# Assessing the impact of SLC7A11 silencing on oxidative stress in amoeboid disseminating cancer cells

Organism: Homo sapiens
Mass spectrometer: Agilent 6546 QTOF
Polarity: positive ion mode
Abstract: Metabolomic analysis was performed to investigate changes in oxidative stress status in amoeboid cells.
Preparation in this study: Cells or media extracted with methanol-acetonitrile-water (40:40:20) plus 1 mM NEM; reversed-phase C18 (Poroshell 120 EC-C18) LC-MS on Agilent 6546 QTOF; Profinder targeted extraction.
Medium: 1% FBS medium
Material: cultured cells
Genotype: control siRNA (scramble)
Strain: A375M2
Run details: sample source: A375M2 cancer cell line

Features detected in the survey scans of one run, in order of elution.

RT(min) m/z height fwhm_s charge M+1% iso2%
19.10 570.864 3.1e3 10 - - -
19.10 241.176 2.5e3 6 - - -
19.11 354.408 6.5e3 6 - - -
19.11 321.262 5.1e3 10 - - -
19.11 634.873 3.2e3 17 - - -
19.11 289.080 3.1e3 18 - - -
19.11 567.883 2.7e3 10 2 79 -
19.11 347.329 2.5e3 26 - - -
19.13 947.193 5.1e3 59 - - -
19.13 966.294 3.6e3 15 - - -
19.13 732.556 3.4e3 11 - - -
19.13 387.425 2.9e3 17 - - -
19.13 947.211 2.8e3 9 - - -
19.13 566.886 2.8e3 32 - - -
19.13 342.372 2.6e3 18 - - -
19.13 567.890 2.6e3 10 2 84 -
19.15 428.372 6.4e3 11 1 43 -
19.15 319.056 4.2e3 33 - - -
19.15 1069.828 4.1e3 9 - - -
19.15 399.218 3.7e3 7 - - -
19.15 760.606 3.7e3 10 - - -
19.15 783.591 3.0e3 6 - - -
19.15 572.373 2.8e3 14 - - -
19.17 1100.759 3.3e3 51 1 61 -
19.17 345.166 3.2e3 7 - - -
19.17 556.440 3.2e3 29 - - -
19.17 945.211 2.9e3 7 - - -
19.17 354.337 2.7e3 39 - - -
19.18 946.193 4.8e3 51 - - -
19.18 644.387 4.7e3 18 - - -
19.18 340.356 3.0e3 5 - - -
19.18 502.382 2.5e3 7 - - -
19.18 916.787 2.5e3 21 - - -
19.20 400.392 5.7e3 8 - - -
19.20 577.469 4.8e3 11 - - -
19.20 540.353 4.1e3 18 - - -
19.20 967.291 3.7e3 29 1 70 -
19.20 948.193 3.6e3 30 - - -
19.20 877.568 3.2e3 47 - - -
19.20 592.457 2.8e3 28 - - -
19.20 367.149 2.8e3 10 - - -
19.20 1068.846 2.5e3 17 - - -
19.22 540.443 5.5e3 27 - - -
19.22 353.191 4.3e3 22 - - -
19.22 405.165 4.3e3 5 - - -
19.22 780.557 3.9e3 7 - - -
19.22 363.248 3.7e3 24 - - -
19.22 600.481 3.4e3 4 - - -
19.22 622.403 3.0e3 27 - - -
19.23 572.362 5.2e3 119 - - -
19.23 358.978 4.7e3 4 - - -
19.23 548.352 4.5e3 14 2 68 -
19.23 532.457 3.8e3 14 - - -
19.23 561.393 3.1e3 36 - - -
19.23 469.383 3.1e3 26 - - -
19.23 221.188 2.8e3 22 - - -
19.23 560.468 2.6e3 46 - - -
19.23 917.776 2.5e3 21 - - -
19.25 1054.797 5.0e3 41 - - -
19.25 548.346 4.6e3 8 2 66 -
19.25 586.362 3.9e3 39 - - -
19.25 393.221 2.9e3 12 - - -
19.27 335.254 4.5e3 11 - - -
19.27 947.197 4.3e3 11 - - -
19.27 320.226 4.1e3 27 - - -
19.27 850.565 3.7e3 7 - - -
19.27 545.871 3.7e3 11 2 69 -
19.27 810.589 3.4e3 5 - - -
19.27 557.435 2.8e3 76 - - -
19.27 944.560 2.6e3 11 - - -
19.27 397.274 2.5e3 11 - - -
19.28 513.410 4.3e3 53 - - -
19.28 602.362 3.1e3 15 - - -
19.28 327.249 2.9e3 22 - - -
19.28 354.339 2.8e3 7 - - -
19.30 1070.805 5.2e3 16 - - -
19.30 604.488 3.3e3 12 - - -
19.30 786.622 3.1e3 12 - - -
19.30 432.278 2.6e3 13 - - -
19.30 781.542 2.5e3 14 - - -
19.32 413.341 4.0e3 21 - - -
19.32 415.301 3.4e3 32 - - -
19.32 621.389 2.9e3 29 - - -
19.32 279.231 2.6e3 10 - - -
19.32 1067.857 2.5e3 38 - - -
19.32 441.222 2.5e3 5 - - -
19.33 557.390 3.3e3 49 - - -
19.33 622.376 3.0e3 61 - - -
19.33 986.524 2.7e3 21 - - -
19.33 289.177 2.6e3 12 - - -
19.33 320.201 2.6e3 8 - - -
19.35 946.195 4.7e3 15 - - -
19.35 225.147 3.8e3 39 - - -
19.35 231.169 2.8e3 5 - - -
19.35 794.561 2.6e3 23 - - -
19.37 509.432 5.6e3 6 - - -
19.37 243.134 5.0e3 10 - - -
19.37 265.178 4.5e3 12 - - -
19.37 918.537 4.0e3 64 - - -
19.37 930.237 3.5e3 10 - - -
19.37 557.441 3.4e3 8 - - -
19.37 945.209 3.3e3 12 - - -
19.38 482.321 6.2e3 14 - - -
19.38 1054.810 4.4e3 42 - - -
19.38 551.370 3.9e3 54 - - -
19.38 176.142 3.3e3 24 - - -
19.38 541.395 3.2e3 27 - - -
19.38 476.303 2.8e3 13 - - -
19.38 524.360 2.5e3 13 - - -
19.40 102.127 5.0e3 103 - - -
19.40 526.285 3.5e3 8 - - -
19.40 375.246 3.2e3 6 - - -
19.40 1024.725 2.6e3 9 - - -
19.42 696.683 4.5e3 19 - - -
19.42 361.343 4.4e3 24 - - -
19.42 932.226 3.6e3 11 - - -
19.42 501.390 3.4e3 44 - - -
19.42 768.539 2.7e3 8 - - -
19.42 1068.851 2.6e3 14 - - -
19.43 1029.685 6.2e3 12 1 59 -
19.43 523.860 4.5e3 11 - - -
19.43 1024.734 3.9e3 8 - - -
19.43 613.345 3.1e3 8 - - -
19.43 444.336 3.0e3 14 - - -
19.43 301.139 2.9e3 73 - - -
19.45 567.349 4.7e3 35 - - -
19.45 569.413 3.1e3 21 - - -
19.45 765.530 2.8e3 25 - - -
19.45 304.310 2.6e3 8 - - -
19.45 125.090 2.5e3 18 - - -
19.47 533.439 6.5e3 52 1 30 -
19.47 850.566 4.9e3 9 - - -
19.47 526.287 3.5e3 12 - - -
19.47 933.218 3.1e3 27 - - -
19.47 505.331 3.1e3 25 - - -
19.47 1116.765 3.0e3 12 - - -
19.47 288.087 2.9e3 31 - - -
19.47 1067.849 2.7e3 11 - - -
19.48 1086.803 4.7e3 17 1 49 -
19.48 758.575 3.9e3 9 - - -
19.48 391.280 2.7e3 8 - - -
19.48 563.407 2.6e3 21 - - -
19.50 917.781 4.5e3 22 1 45 -
19.50 1115.744 3.1e3 14 - - -
19.50 122.096 2.9e3 14 - - -
19.50 619.437 2.8e3 31 - - -
19.52 481.259 5.0e3 81 - - -
19.52 250.186 4.4e3 6 - - -
19.52 354.344 4.1e3 35 - - -
19.52 1054.796 4.0e3 17 - - -
19.52 851.562 3.8e3 12 - - -
19.52 501.846 3.7e3 15 - - -
19.52 985.683 3.3e3 6 - - -
19.52 674.437 3.2e3 24 - - -
19.52 339.153 2.5e3 24 - - -
19.53 270.278 6.3e3 13 - - -
19.53 270.242 6.1e3 6 - - -
19.53 876.579 4.2e3 7 - - -
19.53 425.358 4.2e3 26 - - -
19.53 452.393 4.0e3 36 - - -
19.53 315.191 4.0e3 13 - - -
19.53 980.704 3.9e3 16 1 62 -
19.53 602.355 3.8e3 51 - - -
19.53 371.220 3.7e3 25 - - -
19.53 413.282 3.6e3 22 - - -
19.53 866.649 3.4e3 5 - - -
19.53 882.640 3.1e3 5 - - -
19.53 314.236 2.9e3 10 - - -
19.53 925.263 2.5e3 20 - - -
19.55 807.566 3.1e3 26 - - -
19.55 746.570 2.8e3 8 - - -
19.55 287.094 2.7e3 9 - - -
19.55 807.554 2.6e3 11 - - -
19.57 331.208 4.0e3 80 - - -
19.57 678.469 3.2e3 21 - - -
19.57 534.436 3.0e3 21 - - -
19.57 363.248 2.9e3 17 - - -
19.57 359.218 2.6e3 7 - - -
19.58 669.652 4.4e3 19 - - -
19.58 399.214 3.9e3 28 - - -
19.58 495.297 3.0e3 30 - - -
19.58 768.592 2.7e3 18 - - -
19.58 488.362 2.6e3 26 - - -
19.58 798.540 2.6e3 16 - - -
19.58 362.238 2.5e3 13 - - -
19.58 531.454 2.5e3 22 - - -
19.60 540.404 6.0e3 10 - - -
19.60 832.581 3.5e3 17 - - -
19.60 937.689 3.4e3 9 - - -
19.60 564.372 3.1e3 24 - - -
19.60 375.360 2.9e3 18 - - -
19.62 289.176 4.3e3 11 - - -
19.62 482.324 4.1e3 6 - - -
19.62 235.142 3.4e3 4 - - -
19.62 805.546 3.4e3 41 - - -
19.62 813.565 2.9e3 21 - - -
19.62 872.536 2.5e3 24 - - -
19.63 367.147 5.8e3 8 - - -
19.63 133.100 5.5e3 8 - - -
19.63 856.578 4.9e3 33 - - -
